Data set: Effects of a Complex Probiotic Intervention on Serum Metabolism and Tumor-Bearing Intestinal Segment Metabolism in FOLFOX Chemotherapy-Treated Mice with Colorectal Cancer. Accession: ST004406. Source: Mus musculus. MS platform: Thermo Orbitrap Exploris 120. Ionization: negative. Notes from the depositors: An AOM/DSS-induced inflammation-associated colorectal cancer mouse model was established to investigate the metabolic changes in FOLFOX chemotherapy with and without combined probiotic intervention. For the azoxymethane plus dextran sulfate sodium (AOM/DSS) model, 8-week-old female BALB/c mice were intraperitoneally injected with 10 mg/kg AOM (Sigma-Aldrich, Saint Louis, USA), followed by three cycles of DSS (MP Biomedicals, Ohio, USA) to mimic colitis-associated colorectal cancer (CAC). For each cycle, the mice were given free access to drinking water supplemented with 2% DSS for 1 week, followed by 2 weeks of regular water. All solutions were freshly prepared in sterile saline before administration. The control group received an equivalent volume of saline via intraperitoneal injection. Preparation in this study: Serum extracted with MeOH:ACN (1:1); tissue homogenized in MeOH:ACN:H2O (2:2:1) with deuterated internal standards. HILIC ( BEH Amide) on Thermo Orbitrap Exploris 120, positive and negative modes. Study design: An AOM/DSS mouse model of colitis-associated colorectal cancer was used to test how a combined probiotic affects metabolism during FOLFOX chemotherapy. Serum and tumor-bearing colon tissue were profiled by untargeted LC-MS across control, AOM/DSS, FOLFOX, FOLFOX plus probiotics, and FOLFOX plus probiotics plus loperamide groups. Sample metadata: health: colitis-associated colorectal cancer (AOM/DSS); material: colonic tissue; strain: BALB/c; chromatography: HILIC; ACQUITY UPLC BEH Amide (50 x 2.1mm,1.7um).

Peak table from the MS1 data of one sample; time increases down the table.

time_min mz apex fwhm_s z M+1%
2.01 136.891 2.6e5 9 - -
2.01 98.029 2.5e5 3 - -
2.01 590.330 2.5e5 3 - -
2.01 542.345 2.1e5 3 - -
2.01 322.124 2.0e5 4 - -
2.01 620.130 1.8e5 8 - -
2.01 227.066 1.8e5 14 - -
2.02 512.334 1.0e6 3 1 31
2.02 523.274 5.5e5 3 1 26
2.02 424.245 4.5e5 3 - -
2.02 539.248 3.7e5 3 - -
2.02 325.201 3.4e5 4 - -
2.02 497.310 3.3e5 4 - -
2.02 280.096 2.8e5 3 - -
2.02 240.098 2.8e5 9 - -
2.02 98.020 2.0e5 5 - -
2.02 347.036 1.9e5 3 - -
2.02 303.093 1.9e5 9 - -
2.02 148.040 1.6e5 7 - -
2.03 109.040 5.5e5 7 - -
2.03 424.282 5.4e5 3 - -
2.03 418.108 3.8e5 3 - -
2.03 239.987 3.5e5 3 - -
2.03 210.037 3.0e5 9 - -
2.03 227.128 2.7e5 7 - -
2.03 362.144 2.5e5 3 - -
2.03 299.149 2.5e5 3 - -
2.03 493.303 2.1e5 7 - -
2.03 380.129 1.8e5 3 - -
2.03 196.047 1.7e5 3 - -
2.03 164.056 1.5e5 5 - -
2.04 188.035 1.4e6 6 - -
2.04 217.002 1.4e6 6 1 8
2.04 352.050 1.3e6 9 - -
2.04 156.990 1.3e6 7 - -
2.04 201.025 1.2e6 6 1 13
2.04 349.075 7.5e5 7 1 13
2.04 408.282 6.0e5 7 - -
2.04 99.008 5.6e5 6 - -
2.04 365.049 5.1e5 7 1 15
2.04 144.045 4.5e5 6 - -
2.04 171.014 2.8e5 11 - -
2.04 229.144 2.5e5 5 - -
2.04 311.018 2.2e5 3 - -
2.04 98.021 2.1e5 11 - -
2.04 636.103 1.8e5 11 - -
2.04 289.054 1.5e5 8 - -
2.04 227.999 1.5e5 15 - -
2.05 151.061 1.6e6 5 - -
2.05 368.023 7.5e5 9 1 12
2.05 184.061 7.1e5 5 - -
2.05 410.266 4.0e5 3 - -
2.05 325.031 2.4e5 10 - -
2.05 131.071 2.0e5 3 - -
2.05 98.020 1.8e5 12 - -
2.05 257.042 1.8e5 7 - -
2.05 453.001 1.7e5 9 - -
2.07 287.057 1.0e6 3 - -
2.07 284.061 6.4e5 10 - -
2.07 104.043 4.5e5 3 - -
2.07 598.370 3.7e5 3 - -
2.07 133.050 2.2e5 5 - -
2.07 341.005 1.8e5 9 - -
2.07 147.066 1.6e5 5 - -
2.07 338.117 1.5e5 3 - -
2.08 231.067 2.0e5 4 - -
2.09 296.072 1.2e6 5 1 9
2.09 249.078 8.5e5 5 1 10
2.09 286.176 6.2e5 3 - -
2.09 349.171 2.4e5 3 - -
2.09 248.082 2.2e5 5 - -
2.09 269.053 1.5e5 4 - -
2.10 119.946 3.4e5 18 - -
2.10 279.134 2.8e5 3 - -
2.10 335.059 2.5e5 7 - -
2.10 470.274 2.2e5 7 1 32
2.10 241.118 1.7e5 7 - -
2.10 197.066 1.5e5 4 - -
2.11 369.227 9.0e5 9 1 25
2.11 209.948 8.5e5 17 1 12
2.11 132.012 3.9e5 6 - -
2.11 291.044 2.9e5 4 - -
2.11 235.039 2.9e5 3 - -
2.11 188.971 2.6e5 7 - -
2.11 556.324 2.5e5 2 - -
2.11 247.042 1.7e5 3 - -
2.11 305.056 1.6e5 3 - -
2.12 265.118 4.1e5 3 - -
2.13 339.013 8.8e5 3 - -
2.13 496.303 6.7e5 3 - -
2.13 266.089 2.4e5 4 - -
2.13 230.030 2.4e5 3 - -
2.13 232.028 2.0e5 3 - -
2.13 276.017 1.7e5 4 - -
2.14 200.061 6.6e5 5 - -
2.14 191.082 2.9e5 4 - -
2.14 225.926 2.0e5 18 - -
2.15 189.033 1.0e6 3 - -
2.15 274.011 3.1e5 3 - -
2.15 155.046 3.1e5 9 - -
2.15 215.072 2.3e5 3 - -
2.15 273.108 1.8e5 3 - -
2.15 172.994 1.7e5 7 - -
2.17 201.124 1.2e6 3 1 9
2.17 129.030 6.8e5 4 - -
2.17 86.024 3.5e5 12 - -
2.17 363.151 2.8e5 3 - -
2.17 300.155 2.1e5 3 - -
2.17 468.272 1.9e5 3 - -
2.17 321.146 1.8e5 3 - -
2.17 343.128 1.7e5 3 - -
2.18 348.165 1.4e6 3 1 18
2.18 231.134 7.8e5 3 1 11
2.18 229.144 6.2e5 4 1 13
2.18 188.092 4.9e5 3 - -
2.18 187.009 3.6e5 9 - -
2.18 336.061 2.6e5 7 - -
2.18 273.065 2.6e5 6 - -
2.18 322.043 2.2e5 3 - -
2.18 105.001 2.0e5 3 - -
2.18 235.108 2.0e5 3 - -
2.18 157.086 1.6e5 5 - -
2.19 251.103 1.8e6 3 1 14
2.19 306.057 9.9e5 3 1 8
2.19 288.083 7.9e5 4 - -
2.19 202.987 4.6e5 9 - -
2.19 328.039 4.6e5 4 - -
2.19 306.070 3.9e5 4 - -
2.19 336.080 2.5e5 4 - -
2.19 510.158 2.4e5 5 - -
2.19 573.153 2.0e5 4 1 24
2.19 464.177 1.9e5 3 - -
2.19 303.094 1.9e5 5 - -
2.19 153.030 1.8e5 5 - -
2.20 141.016 1.9e6 3 - -
2.20 305.073 8.9e5 4 - -
2.20 302.098 7.1e5 4 - -
2.20 127.001 7.0e5 18 - -
2.20 204.030 5.7e5 3 - -
2.20 278.054 4.1e5 4 - -
2.20 142.975 2.3e5 16 - -
2.20 344.013 1.8e5 4 - -
2.20 548.157 1.8e5 3 - -
2.20 324.080 1.6e5 5 - -
2.20 316.187 1.6e5 6 - -
2.20 545.183 1.6e5 3 - -
2.21 162.939 5.6e5 19 - -
2.21 157.025 3.4e5 18 - -
2.21 393.161 3.4e5 5 - -
2.21 330.166 2.9e5 5 - -
2.21 259.012 2.2e5 3 - -
2.21 290.059 1.5e5 5 - -
2.22 499.305 2.2e5 5 1 40
2.22 255.046 2.1e5 34 - -
2.23 222.076 1.5e5 3 - -
2.23 423.274 1.5e5 5 - -
2.25 230.996 4.8e5 3 - -
2.26 394.161 4.1e5 5 1 21
2.26 197.042 2.7e5 22 - -
2.26 380.129 2.0e5 7 - -
2.27 186.076 2.9e5 4 - -
2.28 143.991 4.1e5 17 - -
2.28 190.071 1.8e5 3 - -
2.28 261.124 1.6e5 4 - -
2.28 172.097 1.6e5 4 - -
2.29 206.974 2.3e5 18 - -
2.29 163.018 1.9e5 4 - -
2.29 447.190 1.5e5 3 - -
2.30 278.087 1.8e6 7 1 11
2.30 314.064 1.8e6 6 1 12
2.30 260.077 6.0e5 7 - -
2.30 249.091 3.5e5 5 - -
2.30 222.951 2.4e5 25 - -
2.30 100.040 1.8e5 9 - -
2.30 159.965 1.6e5 10 - -
2.31 261.007 5.6e5 3 - -
2.31 215.027 3.2e5 3 - -
2.31 570.282 3.0e5 3 1 36
2.32 568.266 1.4e6 3 1 30
2.32 220.082 9.9e5 7 1 10
2.32 119.034 9.2e5 7 - -
2.32 351.140 6.4e5 3 - -
2.32 251.103 4.2e5 5 - -
2.32 212.053 2.5e5 3 - -
2.32 288.038 1.7e5 4 - -
2.34 134.047 1.6e6 23 1 6
2.34 544.266 1.2e6 3 1 32
2.34 231.134 5.8e5 4 - -
2.34 280.103 4.6e5 6 1 12
2.34 606.376 2.6e5 3 - -
2.34 604.360 2.1e5 3 - -
2.34 228.027 1.6e5 5 - -
2.34 319.114 1.6e5 6 - -
2.35 225.054 4.8e5 7 - -
2.35 427.134 4.6e5 4 1 19
2.35 643.287 3.9e5 3 1 28
2.35 347.142 3.0e5 3 - -
2.35 242.051 3.0e5 9 - -
2.35 350.117 2.4e5 4 - -
2.35 212.023 2.1e5 3 - -
